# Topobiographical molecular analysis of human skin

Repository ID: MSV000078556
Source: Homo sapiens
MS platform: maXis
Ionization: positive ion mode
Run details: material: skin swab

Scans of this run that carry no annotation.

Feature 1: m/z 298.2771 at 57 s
strong (>30%): 257.247
medium (5-30%): 103.076 117.087 123.116 145.121 159.137 239.235 258.251 275.257 276.259

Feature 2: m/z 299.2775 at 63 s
strong (>30%): 257.246
medium (5-30%): 95.083 103.073 109.099 184.152 187.168 239.235 240.232 258.249 275.255

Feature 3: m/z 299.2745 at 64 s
strong (>30%): 257.246 275.256
medium (5-30%): 117.090 145.119 239.235 240.240 258.249 276.260 277.259
weak (<5%): 167.148

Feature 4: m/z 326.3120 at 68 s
strong (>30%): 285.277
medium (5-30%): 123.116 267.266 268.270 286.281 287.286 303.288
weak (<5%): 109.102 219.193 304.294

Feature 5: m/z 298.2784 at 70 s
strong (>30%): 257.246
medium (5-30%): 103.074 239.235 258.250 275.257
weak (<5%): 95.086 109.100 117.087 121.099 276.262

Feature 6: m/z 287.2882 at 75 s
strong (>30%): 285.278
medium (5-30%): 95.085 111.117 117.089 125.095 139.109 149.132 181.155 201.183 287.286

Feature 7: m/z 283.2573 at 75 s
strong (>30%): 103.073 115.073 123.117 125.093 131.104 135.117 139.108 215.194 247.240 265.249

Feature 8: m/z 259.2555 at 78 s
strong (>30%): 103.073 257.246
medium (5-30%): 117.088 126.095 131.103 135.114 159.135 173.158 187.166 201.186

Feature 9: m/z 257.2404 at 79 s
strong (>30%): 103.075 117.090 131.107 135.115 145.120 149.132 159.136 167.144 173.154 237.216

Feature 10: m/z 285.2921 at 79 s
strong (>30%): 95.085 103.075 117.091 131.104 145.122 153.126 159.133 167.143 187.164 265.251

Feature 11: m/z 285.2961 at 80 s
strong (>30%): 103.074 107.084 117.090 131.102 145.119 159.138 163.148 201.185 215.200 229.216

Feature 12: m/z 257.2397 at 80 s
strong (>30%): 97.100 103.075 117.089 131.106 135.115 139.111 149.131 173.153 191.178 201.186

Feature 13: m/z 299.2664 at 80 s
strong (>30%): 257.246
medium (5-30%): 95.084 117.091 123.117 239.234 258.249 259.254 275.257
weak (<5%): 125.100 276.260

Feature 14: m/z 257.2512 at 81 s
strong (>30%): 103.074 111.116 117.090 125.096 131.107 135.115 139.110 159.135 219.208 237.217

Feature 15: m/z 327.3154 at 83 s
strong (>30%): 285.278
medium (5-30%): 137.131 267.265 268.273 286.281 303.288 304.290
weak (<5%): 103.073 123.117 287.284

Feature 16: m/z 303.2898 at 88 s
strong (>30%): 285.277
medium (5-30%): 97.062 103.073 163.190 167.135 248.246 285.070 286.282 300.196 303.288

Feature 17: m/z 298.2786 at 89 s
strong (>30%): 257.245
medium (5-30%): 103.074 109.098 165.161 219.211 239.235 240.238 258.248 259.249 275.253

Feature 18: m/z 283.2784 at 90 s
strong (>30%): 103.075 107.084 125.094 131.106 149.131 153.126 159.136 163.144 173.154 177.162

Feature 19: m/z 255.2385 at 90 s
strong (>30%): 103.073 109.098 117.092 135.116 145.120 159.138 167.144 173.153 187.169 219.209

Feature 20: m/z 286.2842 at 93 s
strong (>30%): 103.076 107.086 117.086 145.122 187.167 191.180 215.199 286.281
medium (5-30%): 121.101 201.184

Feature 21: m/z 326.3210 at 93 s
strong (>30%): 285.278
medium (5-30%): 267.266 286.280 303.287
weak (<5%): 95.084 107.084 109.102 123.117 135.116 137.131

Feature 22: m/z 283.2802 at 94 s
strong (>30%): 103.074 111.117 117.090 125.093 149.128 159.140 167.142 187.169 243.232 265.252

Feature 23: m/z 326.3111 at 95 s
strong (>30%): 285.276
medium (5-30%): 103.073 109.100 267.265 268.271 286.280 303.288
weak (<5%): 173.152 249.258 304.291

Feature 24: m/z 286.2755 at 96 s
strong (>30%): 103.074 117.092 121.101 149.133 159.136 187.166 201.182 229.213 243.227 247.242

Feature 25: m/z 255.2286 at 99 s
strong (>30%): 103.074 117.090 167.133 173.148
medium (5-30%): 115.071 130.997 139.107 150.134 159.133 237.218

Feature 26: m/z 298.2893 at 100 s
strong (>30%): 257.245 258.248
medium (5-30%): 95.084 103.073 239.235 240.237 275.256 276.262
weak (<5%): 109.104 219.207

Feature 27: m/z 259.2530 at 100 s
strong (>30%): 257.245
medium (5-30%): 95.084 103.074 104.075 117.095 131.104 132.099 139.109 163.145 201.186

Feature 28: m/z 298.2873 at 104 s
strong (>30%): 257.246
medium (5-30%): 95.085 103.075 145.124 239.235 258.249 259.242 275.258 276.258
weak (<5%): 111.119

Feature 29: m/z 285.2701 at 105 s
strong (>30%): 103.075 125.094 135.117 139.112 145.120 149.131 181.158 201.183 215.199 247.237

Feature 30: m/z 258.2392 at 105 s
strong (>30%): 101.058 103.074 117.090 126.104 131.105 146.127 153.126 159.138 187.164 237.217

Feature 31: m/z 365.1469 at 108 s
strong (>30%): 123.044 167.179 181.083 243.098 286.283 299.140 299.191 337.163 342.875 363.252

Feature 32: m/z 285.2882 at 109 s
strong (>30%): 103.073 109.102 117.090 135.116 159.138 173.152 177.164 195.172 215.200 265.254

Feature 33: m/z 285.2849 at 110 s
strong (>30%): 103.074 125.095 131.109 135.117 139.109 145.119 149.131 153.126 167.141 187.168

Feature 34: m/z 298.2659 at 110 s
strong (>30%): 257.247 275.258
medium (5-30%): 109.100 117.091 123.115 201.188 239.234 240.242 258.248 276.259

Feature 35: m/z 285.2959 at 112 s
strong (>30%): 103.076 117.091 121.099 125.093 145.120 153.126 159.140 163.147 173.151 243.232

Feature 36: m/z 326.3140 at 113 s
strong (>30%): 285.278
medium (5-30%): 267.267 268.270 286.280 303.288 304.291
weak (<5%): 95.086 103.075 109.101 123.114

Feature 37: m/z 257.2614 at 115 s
strong (>30%): 97.101 103.074 117.092 123.117 129.088 131.106 139.109 145.122 159.133 238.221

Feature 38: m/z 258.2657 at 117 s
strong (>30%): 103.076 117.091 131.103 139.110 145.119 149.135 159.133 173.157 177.168 215.198

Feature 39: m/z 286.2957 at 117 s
strong (>30%): 103.074 109.101 111.078 121.098 135.113 139.106 187.166 215.199 243.231 244.234

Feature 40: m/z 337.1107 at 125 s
strong (>30%): 111.081 139.036 145.047 171.093 264.072 299.157 303.242 313.190 335.158 335.231

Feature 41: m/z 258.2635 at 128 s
strong (>30%): 97.101 103.072 111.111 117.090 153.126 177.164 187.168 195.174 201.185 215.208

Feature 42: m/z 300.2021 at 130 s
strong (>30%): 257.246
medium (5-30%): 109.104 231.093 239.235 240.242 258.247 275.258 276.259 283.171 285.280

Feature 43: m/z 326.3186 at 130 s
strong (>30%): 285.277
medium (5-30%): 109.100 117.091 267.266 286.279 303.289
weak (<5%): 111.077 123.117 129.089 247.241

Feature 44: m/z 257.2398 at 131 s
strong (>30%): 103.076 117.089 145.120 149.134 173.154 191.159 215.196 219.208 237.218 238.221

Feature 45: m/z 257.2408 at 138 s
strong (>30%): 103.074 111.079 125.096 135.115 145.119 149.131 153.124 167.145 233.213
medium (5-30%): 125.135

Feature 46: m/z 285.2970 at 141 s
strong (>30%): 103.074 145.120 159.138 215.200 283.146
medium (5-30%): 95.086 201.182 243.230 265.248 283.117

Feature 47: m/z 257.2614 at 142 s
strong (>30%): 89.058 95.086 97.100 103.075 111.078 117.090 163.077 165.090 173.152 187.169

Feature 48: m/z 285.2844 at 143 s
strong (>30%): 95.084 103.077 111.081 117.088 149.129 163.145 187.166 201.184 243.231 283.148

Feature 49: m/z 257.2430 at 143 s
strong (>30%): 257.246
medium (5-30%): 95.082 103.074 117.089 121.101 125.095 137.102 145.122 163.148 201.184

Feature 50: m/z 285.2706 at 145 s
strong (>30%): 99.080 103.074 111.118 117.088 125.094 177.163 215.197 243.227 283.113 283.149

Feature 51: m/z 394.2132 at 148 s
strong (>30%): 149.021 394.211
medium (5-30%): 102.055 119.080 157.122 204.081 205.011 279.159 311.154 353.175

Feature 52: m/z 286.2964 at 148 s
strong (>30%): 103.075 104.079 117.089 135.115 139.106 195.102 201.184 215.200 229.217 243.232

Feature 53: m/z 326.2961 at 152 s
strong (>30%): 285.276
medium (5-30%): 103.073 267.268 286.280 303.287
weak (<5%): 125.135 201.186 233.210 234.213 266.153

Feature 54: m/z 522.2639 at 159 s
strong (>30%): 503.301 522.259
medium (5-30%): 177.110 181.048 221.138 265.162 267.174 339.075 498.495 520.332

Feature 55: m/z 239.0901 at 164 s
strong (>30%): 239.088
medium (5-30%): 95.083 109.099 110.103 120.080 128.063 137.134 181.049 192.101
weak (<5%): 123.117

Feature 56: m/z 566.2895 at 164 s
strong (>30%): 566.285
medium (5-30%): 177.107 195.127 237.079 371.237 527.916 547.330 548.330 549.334 564.355

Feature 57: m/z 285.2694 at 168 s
strong (>30%): 97.063 117.093 123.116 125.089 149.129 187.167 215.199 229.214 243.235 283.152

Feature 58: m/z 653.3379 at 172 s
strong (>30%): 653.332
medium (5-30%): 132.994 133.086 293.132 305.160 307.146 337.100 338.107 635.381 649.389

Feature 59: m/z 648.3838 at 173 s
strong (>30%): 631.348 648.379
medium (5-30%): 181.048 261.129 337.104 459.272 481.260 632.353 633.360 635.387

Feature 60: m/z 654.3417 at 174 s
strong (>30%): 652.411 654.335
medium (5-30%): 181.045 191.134 337.099 635.386
weak (<5%): 131.068 367.176 441.238 634.358

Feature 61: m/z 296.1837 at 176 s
strong (>30%): 239.237 257.246
medium (5-30%): 97.099 125.097 131.070 200.130 252.184 256.165 258.248 275.257

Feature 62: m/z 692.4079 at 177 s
strong (>30%): 675.378 692.406
medium (5-30%): 111.046 117.058 173.086 319.107 328.192 353.193 597.829 676.376

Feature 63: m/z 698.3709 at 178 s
strong (>30%): 698.363
medium (5-30%): 133.088 169.097 239.070 267.161 268.152 679.413 680.411 695.406 696.442

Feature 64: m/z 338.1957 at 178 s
strong (>30%): 133.084 175.097 197.111 329.187 338.192
medium (5-30%): 115.085 249.111 250.120 282.170 305.160

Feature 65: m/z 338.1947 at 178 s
strong (>30%): 133.084 177.108 219.126 241.133 329.188 338.193
medium (5-30%): 195.122 197.108 285.160 329.691

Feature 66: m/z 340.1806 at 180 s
strong (>30%): 329.687 340.177
medium (5-30%): 133.086 163.074 177.110 188.103 243.155 329.185 330.184 338.106

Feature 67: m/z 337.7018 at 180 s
strong (>30%): 329.185 329.687
medium (5-30%): 133.086 188.101 232.128 254.141 277.094 287.691 318.198 318.700

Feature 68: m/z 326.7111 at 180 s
strong (>30%): 267.268 285.277 286.281 318.193
medium (5-30%): 133.087 166.090 177.110 268.266 303.289 309.181

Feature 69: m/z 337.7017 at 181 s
strong (>30%): 221.141 329.185
medium (5-30%): 133.082 177.109 188.102 189.106 232.130 243.151 327.204 329.689

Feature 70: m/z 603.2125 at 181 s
strong (>30%): 168.069 196.047 197.082 200.991 215.063 261.108 327.159 340.127 413.256 598.403

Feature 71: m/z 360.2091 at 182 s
strong (>30%): 133.084 163.075 197.108 219.124 241.134 351.198 360.206
medium (5-30%): 177.111 263.147 307.168

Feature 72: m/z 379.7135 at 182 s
strong (>30%): 371.196 371.696
medium (5-30%): 133.083 241.135 248.138 360.206 360.705 368.713 369.220 379.710

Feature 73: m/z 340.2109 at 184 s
strong (>30%): 133.086 155.098 163.074 177.112 199.126 221.136 340.207
medium (5-30%): 102.067 124.083 338.109

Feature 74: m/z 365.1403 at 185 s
strong (>30%): 133.083 285.281 362.191 362.695 363.187
medium (5-30%): 131.086 137.060 182.053 263.094 265.107

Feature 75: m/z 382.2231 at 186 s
strong (>30%): 133.084 177.112 219.122 241.132 263.151 285.163 371.239 373.212 373.715
medium (5-30%): 221.135

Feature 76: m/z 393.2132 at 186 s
strong (>30%): 133.085 296.151 382.218 382.719 393.209
medium (5-30%): 177.109 263.149 390.731 391.195 391.235

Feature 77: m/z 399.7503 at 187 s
strong (>30%): 382.219 390.732 393.209 393.712
medium (5-30%): 347.158 382.719 391.234 391.732 392.751 394.211

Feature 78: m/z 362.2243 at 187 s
strong (>30%): 133.084 163.074 177.112 199.123 221.135 265.166 362.222
medium (5-30%): 124.082 155.098 243.151

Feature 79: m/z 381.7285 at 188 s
strong (>30%): 362.222 373.213 373.713
medium (5-30%): 133.084 188.104 221.138 232.127 370.735 371.236 381.730

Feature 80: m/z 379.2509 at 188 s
strong (>30%): 362.222 370.735 373.213 373.713
medium (5-30%): 133.084 177.109 188.105 277.093 362.725 371.237

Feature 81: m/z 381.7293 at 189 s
strong (>30%): 373.211 373.712
medium (5-30%): 133.084 155.094 177.112 221.139 362.222 362.723 370.731 374.220

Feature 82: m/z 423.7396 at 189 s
strong (>30%): 404.232 412.746 413.246 415.222 415.722 423.737
medium (5-30%): 133.084 274.139 404.731 416.227

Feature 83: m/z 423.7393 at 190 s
strong (>30%): 404.228 412.744 413.243 415.222 415.724 423.735
medium (5-30%): 177.112 404.730 416.226 421.254

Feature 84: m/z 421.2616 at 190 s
strong (>30%): 404.233 412.744 413.245 415.222 415.723
medium (5-30%): 133.084 296.156 316.184 413.747 416.220

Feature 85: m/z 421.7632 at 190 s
strong (>30%): 404.228 412.744 413.750 415.221 415.725
medium (5-30%): 274.139 404.732 413.247 414.755 421.759

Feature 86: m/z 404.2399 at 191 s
strong (>30%): 395.226 395.727 404.238
medium (5-30%): 133.086 263.146 285.165 384.235 393.205 393.247 396.229

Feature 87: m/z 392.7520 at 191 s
strong (>30%): 133.085 384.234 392.746
medium (5-30%): 149.022 177.111 185.113 221.139 243.146 384.731 385.238

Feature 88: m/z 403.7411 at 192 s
strong (>30%): 395.227 395.728
medium (5-30%): 166.093 199.120 221.139 341.235 392.751 393.251 393.750 396.222

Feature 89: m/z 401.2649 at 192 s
strong (>30%): 384.233 392.748 393.250 395.226 395.729
medium (5-30%): 196.094 382.215 384.734 385.240 393.751

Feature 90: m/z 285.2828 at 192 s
strong (>30%): 107.084 117.089 135.112 167.143 184.171 191.174 233.204 243.228 265.249 283.157

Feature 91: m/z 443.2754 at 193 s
strong (>30%): 233.077 426.246 434.757 435.259 437.235 437.735 443.270
medium (5-30%): 133.083 234.081 426.745

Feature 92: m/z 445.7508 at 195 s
strong (>30%): 233.078
medium (5-30%): 234.081 434.767 435.259 436.777 437.237 438.236 439.255 443.270 445.746

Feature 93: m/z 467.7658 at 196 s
strong (>30%): 456.772 457.276 459.248 459.751 465.283 467.761
medium (5-30%): 133.087 177.110 457.768 465.787

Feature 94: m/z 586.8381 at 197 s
strong (>30%): 578.317 578.823 584.354 586.833
medium (5-30%): 393.212 437.231 575.841 576.345 579.315 584.861

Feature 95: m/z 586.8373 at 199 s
strong (>30%): 133.084 349.178 393.219 575.842 576.336 578.319 578.821 584.305 584.354 586.836

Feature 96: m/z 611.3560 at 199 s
strong (>30%): 600.333 608.848 609.345 609.846
medium (5-30%): 133.085 243.124 265.158 526.288 600.832 608.323

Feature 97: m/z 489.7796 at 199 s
strong (>30%): 478.780 479.291 481.261 481.764 487.298 487.794
medium (5-30%): 133.087 470.268 479.790 480.802

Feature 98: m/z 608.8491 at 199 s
strong (>30%): 597.857 600.832 606.368 606.870 608.844
medium (5-30%): 437.238 598.353 598.854 600.333 601.333

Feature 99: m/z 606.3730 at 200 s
strong (>30%): 133.085 437.237 597.856 598.353 600.329 601.339 606.370
medium (5-30%): 481.265 598.858 600.837

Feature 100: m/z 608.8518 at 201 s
strong (>30%): 133.085 195.123 437.237 597.851 600.331 600.834 606.369 606.870 608.846
medium (5-30%): 589.341
